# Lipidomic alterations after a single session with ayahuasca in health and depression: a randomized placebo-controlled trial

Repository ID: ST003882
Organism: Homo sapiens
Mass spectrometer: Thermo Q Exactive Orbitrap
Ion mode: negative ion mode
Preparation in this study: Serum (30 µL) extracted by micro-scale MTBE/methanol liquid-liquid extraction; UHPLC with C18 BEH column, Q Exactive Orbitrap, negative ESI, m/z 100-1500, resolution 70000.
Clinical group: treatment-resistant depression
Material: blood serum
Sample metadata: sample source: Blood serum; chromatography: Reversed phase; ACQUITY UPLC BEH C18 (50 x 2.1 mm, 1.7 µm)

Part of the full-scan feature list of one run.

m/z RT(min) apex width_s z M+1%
393.2670 8.55 1.6e5 14 - -
509.3343 8.55 1.4e5 10 - -
333.1553 8.55 1.3e5 13 - -
840.5759 8.56 3.9e5 9 1 44
473.2819 8.56 2.8e5 5 - -
765.2867 8.56 2.6e5 7 - -
663.5282 8.56 2.5e5 15 - -
318.9952 8.56 2.1e5 25 - -
593.5151 8.56 2.1e5 15 - -
116.5792 8.56 2.0e5 63 - -
519.3493 8.56 1.9e5 18 - -
461.2402 8.56 1.6e5 4 - -
839.5730 8.56 1.5e5 5 - -
101.0608 8.56 1.4e5 9 - -
215.1289 8.56 1.4e5 6 - -
323.2204 8.56 1.3e5 7 - -
544.2312 8.57 3.3e5 40 - -
871.6907 8.57 2.9e5 12 - -
621.2615 8.57 1.7e5 7 - -
173.0454 8.57 1.5e5 9 - -
200.9448 8.57 1.4e5 6 - -
229.1079 8.57 1.4e5 10 - -
216.9918 8.58 3.6e5 5 - -
234.9756 8.58 2.2e5 12 - -
463.2930 8.58 2.1e5 41 - -
466.5776 8.58 2.0e5 23 - -
681.3031 8.58 1.4e5 5 - -
283.1555 8.58 1.4e5 14 - -
660.5533 8.60 2.3e5 22 - -
228.0454 8.60 2.1e5 8 - -
685.6002 8.60 1.8e5 10 - -
211.1339 8.60 1.5e5 15 - -
217.0882 8.60 1.5e5 36 - -
731.4768 8.61 3.1e5 17 - -
365.0317 8.61 2.1e5 32 - -
127.9965 8.61 1.9e5 10 - -
221.0665 8.61 1.6e5 16 - -
182.9884 8.61 1.5e5 5 - -
417.2508 8.61 1.3e5 7 - -
245.1028 8.61 1.1e5 7 - -
397.3310 8.61 1.1e5 7 - -
209.0042 8.62 1.8e5 35 - -
495.3176 8.62 1.7e5 19 - -
169.0171 8.62 1.4e5 6 - -
403.2333 8.62 1.4e5 6 - -
216.0043 8.62 1.4e5 7 - -
173.1182 8.63 1.7e5 26 - -
396.9832 8.63 1.1e5 6 - -
285.1347 8.63 1.1e5 6 - -
466.3371 8.64 3.2e5 5 - -
377.0033 8.64 2.0e5 5 - -
237.9930 8.64 2.0e5 9 - -
140.9723 8.64 1.7e5 19 - -
360.0168 8.64 1.6e5 16 - -
345.1916 8.64 1.4e5 5 - -
418.3444 8.64 1.3e5 6 - -
391.3054 8.66 3.4e5 14 - -
418.3253 8.66 1.9e5 10 - -
274.9619 8.66 1.6e5 12 - -
287.0447 8.66 1.5e5 7 - -
243.1601 8.66 1.5e5 9 - -
441.0182 8.66 1.5e5 5 - -
217.0140 8.67 3.4e5 11 - -
239.1288 8.67 1.9e5 94 - -
241.1444 8.67 1.8e5 7 - -
314.9801 8.67 1.8e5 22 - -
473.2824 8.67 1.7e5 4 - -
183.0330 8.67 1.5e5 12 - -
358.9455 8.67 1.4e5 6 - -
315.1811 8.67 1.4e5 7 - -
289.1291 8.67 1.2e5 6 - -
492.2467 8.68 3.0e5 11 - -
125.0972 8.68 1.5e5 4 - -
213.0154 8.68 1.5e5 12 - -
157.0505 8.68 1.3e5 12 - -
661.5489 8.68 1.1e5 6 - -
375.2935 8.69 4.6e5 53 - -
201.1131 8.69 4.0e5 4 - -
421.3092 8.69 2.2e5 5 - -
463.3282 8.69 2.2e5 40 - -
264.9462 8.69 1.9e5 4 - -
162.0197 8.69 1.9e5 11 - -
215.1652 8.69 1.1e5 5 - -
551.3432 8.70 2.2e5 7 - -
479.3059 8.70 2.1e5 26 - -
716.2871 8.70 2.0e5 7 - -
271.1188 8.70 1.9e5 5 - -
259.1554 8.70 1.9e5 25 - -
403.1963 8.70 1.9e5 6 - -
629.3389 8.70 1.9e5 10 - -
418.9136 8.70 1.6e5 14 - -
331.1766 8.70 1.6e5 11 - -
633.4946 8.70 1.3e5 4 - -
137.0274 8.72 4.2e5 10 - -
604.2524 8.72 4.2e5 22 - -
548.3140 8.72 3.1e5 48 - -
199.0455 8.72 2.5e5 9 - -
412.8958 8.72 2.4e5 22 - -
466.2649 8.72 2.4e5 6 - -
517.3013 8.72 2.2e5 14 - -
387.2749 8.72 2.2e5 6 - -
257.1395 8.72 1.8e5 34 - -
913.5554 8.72 1.8e5 7 - -
283.1914 8.72 1.7e5 35 - -
201.0769 8.72 1.6e5 9 - -
412.9510 8.72 1.4e5 7 - -
545.0151 8.72 1.3e5 11 - -
325.3112 8.73 3.8e5 42 - -
495.3443 8.73 2.9e5 6 - -
301.0108 8.73 2.0e5 25 - -
693.3006 8.73 2.0e5 6 - -
227.1654 8.73 1.7e5 25 - -
126.9872 8.73 1.5e5 14 - -
372.3039 8.74 4.5e5 5 - -
542.3010 8.74 3.9e5 11 - -
515.2809 8.74 3.8e5 29 - -
465.3611 8.74 3.8e5 39 - -
545.2845 8.74 3.8e5 9 - -
715.2860 8.74 3.1e5 27 - -
116.9208 8.74 2.9e5 25 - -
431.2279 8.74 2.2e5 26 - -
558.3045 8.74 2.0e5 7 - -
227.1288 8.74 1.1e5 9 - -
531.2849 8.75 4.8e5 36 1 48
400.9983 8.75 2.4e5 35 - -
319.0337 8.75 2.3e5 24 - -
593.5154 8.75 2.0e5 5 - -
343.1757 8.75 1.8e5 8 - -
442.9796 8.75 1.7e5 4 - -
394.9811 8.75 1.6e5 6 - -
561.3248 8.75 1.6e5 9 - -
285.2706 8.77 2.6e5 59 - -
548.2969 8.77 2.0e5 30 - -
390.2957 8.77 1.6e5 16 - -
216.9918 8.78 4.3e5 13 - -
331.1397 8.78 2.8e5 49 - -
366.2697 8.78 2.3e5 12 - -
270.2522 8.78 2.0e5 43 - -
298.1563 8.78 1.8e5 33 - -
537.4872 8.78 1.7e5 12 - -
259.1188 8.78 1.7e5 9 - -
407.2938 8.78 1.2e5 10 - -
387.0258 8.79 3.5e5 37 - -
647.5108 8.79 2.6e5 51 - -
545.2276 8.79 2.5e5 5 - -
580.3390 8.79 2.4e5 7 - -
605.2514 8.79 2.4e5 8 - -
437.0254 8.79 2.2e5 23 - -
112.9823 8.79 1.5e5 17 - -
294.1797 8.79 1.2e5 6 - -
518.2671 8.80 2.7e5 4 - -
358.9454 8.80 1.6e5 6 - -
375.1663 8.80 1.4e5 7 - -
581.5146 8.80 1.4e5 4 - -
116.0800 8.80 1.2e5 12 - -
517.2654 8.81 4.9e5 6 - -
814.5591 8.81 1.8e5 4 - -
509.3340 8.81 1.6e5 10 - -
396.9834 8.81 1.6e5 5 - -
141.0109 8.82 3.6e5 24 - -
417.3407 8.82 3.5e5 36 - -
449.0990 8.82 1.5e5 10 - -
509.3524 8.84 4.9e5 16 - -
862.5520 8.84 2.7e5 4 - -
465.2535 8.85 3.1e5 9 - -
237.9930 8.85 2.6e5 6 - -
621.2077 8.85 2.5e5 61 - -
411.3485 8.85 2.0e5 14 - -
839.5734 8.85 2.0e5 13 - -
637.3049 8.85 1.8e5 8 - -
248.0800 8.85 1.2e5 6 - -
301.1655 8.86 1.7e5 38 - -
861.5497 8.87 4.5e5 6 - -
274.9619 8.87 2.0e5 26 - -
803.2627 8.87 1.9e5 14 - -
271.2281 8.87 1.7e5 51 - -
315.1813 8.87 1.6e5 6 - -
200.9450 8.87 1.5e5 4 - -
194.9886 8.87 1.5e5 6 - -
256.9461 8.87 1.5e5 9 - -
229.1080 8.87 1.2e5 12 - -
466.2819 8.88 4.4e5 48 - -
775.6131 8.88 3.5e5 11 - -
116.3283 8.88 3.5e5 58 - -
676.2917 8.88 3.4e5 19 - -
242.1761 8.88 3.4e5 7 - -
671.2964 8.88 3.3e5 33 - -
731.4775 8.88 3.2e5 17 - -
793.5677 8.88 2.7e5 9 - -
302.9989 8.88 2.5e5 27 - -
203.0295 8.88 2.4e5 17 - -
389.2898 8.88 2.4e5 35 - -
766.2880 8.88 2.0e5 13 - -
217.1080 8.88 2.0e5 14 - -
407.1866 8.88 2.0e5 10 - -
625.2867 8.88 1.9e5 24 - -
377.0036 8.88 1.7e5 4 - -
267.2328 8.88 1.7e5 5 - -
529.2688 8.88 1.5e5 9 - -
197.9631 8.88 1.4e5 5 - -
229.1443 8.88 1.4e5 14 - -
241.1807 8.88 1.3e5 9 - -
245.1032 8.88 1.3e5 4 - -
378.0581 8.88 1.3e5 5 - -
156.9441 8.88 1.3e5 11 - -
397.3315 8.88 1.2e5 9 - -
480.3251 8.90 4.7e5 65 - -
697.3267 8.90 4.2e5 30 - -
465.0477 8.90 4.0e5 18 - -
693.2472 8.90 3.9e5 25 - -
519.3489 8.90 3.2e5 19 - -
525.3092 8.90 3.0e5 58 - -
116.2039 8.90 2.2e5 54 - -
330.8927 8.90 2.0e5 17 - -
466.0405 8.90 1.9e5 27 - -
331.1762 8.90 1.5e5 5 - -
141.0111 8.91 3.1e5 7 - -
221.0665 8.91 1.5e5 8 - -
445.2428 8.91 1.5e5 10 - -
442.9798 8.91 1.4e5 6 - -
385.1877 8.91 1.1e5 7 - -
211.1339 8.92 2.0e5 21 - -
180.0665 8.92 1.8e5 12 - -
203.9907 8.93 2.1e5 45 - -
403.1964 8.93 2.1e5 5 - -
215.0099 8.93 2.0e5 30 - -
141.0616 8.93 1.6e5 81 - -
137.0274 8.94 3.8e5 11 - -
826.5971 8.94 3.7e5 6 1 43
367.3581 8.94 3.1e5 28 - -
201.0768 8.94 2.2e5 24 - -
200.1737 8.94 1.9e5 14 - -
282.2522 8.94 1.6e5 5 - -
716.2870 8.96 1.7e5 6 - -
341.1962 8.96 1.7e5 9 - -
517.3012 8.96 1.4e5 6 - -
616.2713 8.97 2.8e5 11 - -
228.0454 8.97 2.4e5 66 - -
224.9929 8.97 2.1e5 32 - -
369.3011 8.97 2.0e5 21 - -
434.9327 8.97 1.9e5 7 - -
112.9823 8.97 1.7e5 4 - -
234.9757 8.97 1.7e5 12 - -
301.1293 8.97 1.4e5 11 - -
202.0295 8.98 3.7e5 17 - -
297.2800 8.98 3.4e5 16 - -
693.3011 8.98 2.7e5 27 - -
336.9642 8.98 2.4e5 9 - -
370.8694 8.98 2.3e5 19 - -
364.9855 8.98 1.8e5 7 - -
433.3157 8.98 1.4e5 3 - -
605.2499 8.98 1.2e5 7 - -
216.9918 8.99 4.2e5 7 - -
487.2896 8.99 3.2e5 20 - -
394.9809 8.99 2.1e5 14 - -
145.0868 8.99 1.7e5 5 - -
116.4532 8.99 1.4e5 70 - -
287.0444 8.99 1.4e5 6 - -
194.9886 8.99 1.3e5 10 - -
629.3393 9.00 2.2e5 17 - -
127.0400 9.00 2.2e5 24 - -
203.0291 9.00 1.8e5 10 - -
487.2090 9.00 1.7e5 8 - -
148.9701 9.00 1.5e5 10 - -
434.8601 9.00 1.5e5 11 - -
176.9810 9.00 1.4e5 4 - -
168.0303 9.00 1.3e5 6 - -
465.5703 9.02 4.3e5 9 - -
300.0808 9.02 2.3e5 19 - -
173.1182 9.02 1.6e5 16 - -
387.2727 9.02 1.6e5 6 - -
845.6090 9.03 2.1e5 9 - -
300.2625 9.03 2.1e5 10 - -
366.2703 9.03 2.0e5 3 - -
301.0775 9.03 1.6e5 9 - -
287.1137 9.03 1.6e5 5 - -
496.3404 9.03 1.5e5 11 - -
327.2543 9.03 1.4e5 7 - -
123.9020 9.04 1.8e5 23 - -
243.1601 9.04 1.8e5 19 - -
336.9101 9.04 1.7e5 9 - -
392.9048 9.04 1.5e5 5 - -
196.9942 9.04 1.5e5 5 - -
213.0153 9.04 1.4e5 6 - -
209.0044 9.04 1.2e5 8 - -
563.2748 9.05 3.2e5 27 - -
548.2582 9.05 3.0e5 32 - -
567.2242 9.05 1.8e5 20 - -
495.3173 9.05 1.8e5 19 - -
221.0664 9.05 1.7e5 9 - -
241.1808 9.05 1.7e5 9 - -
389.1825 9.05 1.4e5 5 - -
509.3157 9.06 1.7e5 19 - -
446.2605 9.06 1.5e5 9 - -
767.2860 9.08 1.4e5 5 - -
541.3473 9.09 2.4e5 18 - -
378.0588 9.09 1.5e5 12 - -
370.8692 9.09 1.5e5 4 - -
403.1964 9.09 1.4e5 4 - -
314.9802 9.10 2.9e5 28 - -
217.0879 9.10 2.1e5 40 - -
361.1868 9.10 1.7e5 13 - -
298.2466 9.10 1.5e5 7 - -
664.3206 9.11 2.0e5 10 - -
256.9460 9.11 1.8e5 4 - -
259.1551 9.11 1.8e5 6 - -
146.9690 9.11 1.7e5 9 - -
294.1791 9.11 1.6e5 13 - -
200.9451 9.11 1.1e5 4 - -
582.3770 9.13 3.2e5 9 - -
187.0975 9.13 2.5e5 35 - -
433.3164 9.13 1.8e5 6 - -
466.5780 9.13 1.7e5 15 - -
387.3294 9.13 1.6e5 7 - -
549.2957 9.13 1.5e5 6 - -
571.3147 9.13 1.4e5 5 - -
378.9849 9.13 1.2e5 14 - -
616.2721 9.14 2.8e5 9 - -
304.9641 9.14 2.6e5 40 - -
460.3304 9.14 2.3e5 18 - -
579.5347 9.14 2.1e5 27 - -
331.1764 9.14 1.6e5 15 - -
264.9461 9.14 1.5e5 7 - -
659.5503 9.14 1.4e5 12 - -
339.3266 9.15 4.6e5 24 1 29
202.0295 9.15 2.6e5 4 - -
215.1289 9.15 1.7e5 13 - -
141.0107 9.16 3.0e5 6 - -
364.9854 9.16 1.9e5 12 - -
588.3067 9.16 1.7e5 18 - -
259.1188 9.16 1.7e5 48 - -
168.0302 9.16 1.4e5 7 - -
225.1132 9.16 1.4e5 5 - -
497.3157 9.17 3.9e5 32 - -
603.3060 9.17 2.7e5 22 - -
566.3800 9.17 2.3e5 26 - -
113.0608 9.17 1.9e5 6 - -
731.4782 9.17 1.9e5 7 - -
486.3102 9.17 1.6e5 12 - -
403.2332 9.17 1.5e5 6 - -
495.3182 9.17 1.4e5 7 - -
448.9975 9.17 1.2e5 17 - -
217.0140 9.19 4.5e5 15 - -
465.0467 9.19 3.6e5 7 - -
637.3055 9.19 2.5e5 13 - -
698.3285 9.19 2.5e5 33 - -
465.2441 9.19 2.0e5 15 - -
801.2627 9.19 1.8e5 28 - -
788.6001 9.19 1.5e5 9 - -
445.2675 9.20 2.3e5 10 - -
285.2073 9.20 2.3e5 68 - -
415.2336 9.20 2.1e5 24 - -
437.0254 9.20 2.0e5 35 - -
562.2897 9.20 1.3e5 6 - -
461.2399 9.20 1.2e5 5 - -
413.2206 9.20 1.0e5 6 - -
586.3339 9.21 2.7e5 48 - -
687.3086 9.21 1.8e5 17 - -
405.2133 9.21 1.1e5 12 - -
300.2628 9.22 2.4e5 15 - -
248.0799 9.22 1.9e5 6 - -
766.2875 9.22 1.6e5 10 - -
827.6001 9.22 1.3e5 8 - -
301.0778 9.22 1.2e5 6 - -
271.2282 9.23 2.1e5 14 - -
216.9176 9.23 2.0e5 56 - -
442.9797 9.23 1.5e5 9 - -
148.9701 9.24 1.9e5 52 - -
842.5916 9.24 1.6e5 3 - -
434.8604 9.24 1.5e5 8 - -
169.0170 9.24 1.2e5 7 - -
194.9886 9.24 1.1e5 7 - -
137.0275 9.26 4.5e5 22 - -
787.5972 9.26 2.2e5 26 - -
300.0810 9.26 1.9e5 9 - -
229.1080 9.26 1.7e5 12 - -
180.0665 9.26 1.5e5 12 - -
264.9461 9.26 1.5e5 7 - -
763.5979 9.26 1.3e5 9 - -
259.1554 9.26 1.2e5 3 - -
871.6256 9.27 2.2e5 37 - -
681.3019 9.27 1.9e5 27 - -
437.2765 9.27 1.7e5 4 - -
157.0505 9.27 1.6e5 23 - -
159.9787 9.27 1.2e5 9 - -
221.0666 9.28 1.9e5 30 - -
327.1450 9.28 1.4e5 12 - -
345.1922 9.28 1.2e5 4 - -
234.1579 9.29 2.0e5 46 - -
197.9631 9.29 1.6e5 17 - -
245.9970 9.29 1.5e5 10 - -
475.2539 9.29 1.4e5 32 - -
375.1663 9.29 1.2e5 13 - -
415.1976 9.29 1.2e5 5 - -
282.2523 9.29 1.1e5 6 - -
200.1737 9.31 2.7e5 10 - -
234.9757 9.31 2.0e5 53 - -
227.1654 9.31 2.0e5 71 - -
487.2898 9.31 1.9e5 14 - -
946.5795 9.31 1.8e5 15 - -
